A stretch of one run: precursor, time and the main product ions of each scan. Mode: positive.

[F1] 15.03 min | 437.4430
88.1132,999
102.1291,62
149.0227,135
150.0255,40
256.9627,78
350.2214,56
350.3464,114
377.1982,233
377.2440,99
392.2853,171
437.4462,805

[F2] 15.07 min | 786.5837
184.0727,999
207.9976,43
601.5160,67
645.4833,260
689.5355,59
699.4996,148
727.5178,81
743.4563,132

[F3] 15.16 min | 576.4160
88.1149,10
102.1278,76
133.0865,12
165.0909,11
177.1146,11
186.1608,21
233.1858,10
277.2184,42
321.2389,8
413.2776,26
414.2633,11
447.2615,16
496.4297,9
516.1932,11
518.3292,12
559.3839,182
576.4099,999

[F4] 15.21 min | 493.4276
102.1285,999
103.1317,279

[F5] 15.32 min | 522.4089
86.0975,42
88.1130,41
132.1381,999
522.4135,210

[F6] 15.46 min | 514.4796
88.1136,999
413.2670,892
429.2443,51
497.4015,47
497.4523,94
514.4794,944

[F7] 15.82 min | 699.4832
579.5325,170
601.5152,242
682.4970,14
699.4903,999

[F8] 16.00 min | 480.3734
88.1130,999
89.1162,371

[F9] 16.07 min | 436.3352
71.0887,58
84.0832,67
88.1133,476
89.1189,59
102.1292,255
149.0232,999
167.0320,181
205.0123,42
213.9340,81
221.0030,82
261.1469,105
263.0570,262
279.1547,164
297.9177,68
311.2094,69
315.9343,73
316.0060,101
348.0295,44
349.2181,191
349.3225,51
353.1870,70
353.2114,48
374.0140,46
375.9303,42
375.9597,72
375.9946,122
376.2236,42
391.2842,996
401.2242,102
401.2851,91
418.3376,48
419.2236,64
419.2459,113
419.3151,346
419.3578,44

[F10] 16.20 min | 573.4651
59.0633,157
88.1132,12
182.1676,10
384.3229,7
412.3606,7
415.2662,17
415.2834,7
453.1840,43
513.1860,24
513.2384,12
556.2645,25
556.4176,11
573.4630,999

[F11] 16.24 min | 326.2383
88.1131,999
89.1164,48
102.1290,46
107.9669,47
239.1505,63
265.9548,149
265.9925,48
291.1638,46
309.2304,197

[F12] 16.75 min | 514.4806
88.1133,855
102.1265,60
328.2118,39
413.2667,750
454.2208,45
514.4822,999

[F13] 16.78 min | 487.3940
59.0627,95
88.1140,999
89.1165,210
97.0770,280
102.1296,317
179.1341,44
257.0128,53
307.2454,72
322.9896,89
323.0222,119
329.2537,127
339.0295,197
339.0570,137
339.1449,68
357.1429,94
367.0544,63
383.0286,210
384.8925,49
386.2803,49
400.2826,99
405.1855,66
405.2253,133
405.2627,100
426.9214,68
427.0154,154
427.0535,222
427.1293,68
427.1570,51
427.1930,60
427.2687,136
427.2946,162
429.2555,85
469.2243,72
469.2488,161
470.1924,54
470.4305,72

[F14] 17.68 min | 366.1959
88.1132,536
201.0456,126
279.0924,999
366.1981,363

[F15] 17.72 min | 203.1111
82.9992,999
101.0092,798
101.9505,176
102.0920,166
102.1291,259
143.0180,135
143.0549,972
161.0645,60
161.9668,42
186.1129,42
203.1117,391

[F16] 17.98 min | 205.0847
56.9668,156
58.0731,57
83.9986,68
84.9978,405
86.9436,70
98.9736,74
102.0098,75
103.0057,328
103.0191,101
109.9439,104
118.0850,999
127.0451,140
127.9511,84
128.9581,113
145.0518,768
169.9660,351
170.0856,65
170.9650,227
186.9904,595
187.9934,182

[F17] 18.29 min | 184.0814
59.0658,45
80.0401,45
82.9992,999
96.0817,71
101.0090,446
101.1040,81
101.9466,51
124.0227,369
124.0328,53
125.1068,112
127.0895,78
142.0956,119
143.0575,328
161.0539,85
184.0833,128

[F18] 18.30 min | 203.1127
82.9993,874
84.0063,41
101.0095,956
102.0093,68
102.0975,61
111.0048,71
119.0226,47
143.0186,268
143.0557,999
161.0647,43
161.0933,69
161.9688,66
162.0089,83
186.1139,117

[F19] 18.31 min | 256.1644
84.0799,55
85.0427,48
89.0575,51
105.0339,197
113.9508,71
127.0849,193
133.0877,93
154.9771,149
163.0761,498
170.0836,46
172.1052,43
195.1225,45
195.9141,44
195.9589,44
214.1219,47
214.1504,103
239.1440,999
256.1644,370

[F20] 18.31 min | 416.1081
88.1130,999
102.1293,118
216.9469,53
234.8856,46
256.9593,169
257.9655,170
311.9338,67
333.1647,41
338.9130,42
355.9673,43
374.9324,73
399.2277,60
399.3249,90
416.1108,393

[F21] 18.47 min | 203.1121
82.9993,999
101.0092,820
102.0105,43
102.0944,44
111.0051,43
119.0178,51
143.0185,185
143.0550,903
161.0643,71
161.0943,45
185.0846,73
203.1119,409

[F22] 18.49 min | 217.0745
54.9892,76
98.9755,999
111.0480,49
114.9194,43
155.0687,52
157.0168,585
158.0125,125
198.9767,42

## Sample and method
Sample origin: Mus musculus
Study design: Lipidomics of plasma, kidney, sciatic nerve and retina from control (db/m) and diabetic (db/db) mice. The study compares diabetic with control animals within each tissue to look at microvascular complications.
Sample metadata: enos background: +/+; health: control; genotype: db/m; material: retina
Study: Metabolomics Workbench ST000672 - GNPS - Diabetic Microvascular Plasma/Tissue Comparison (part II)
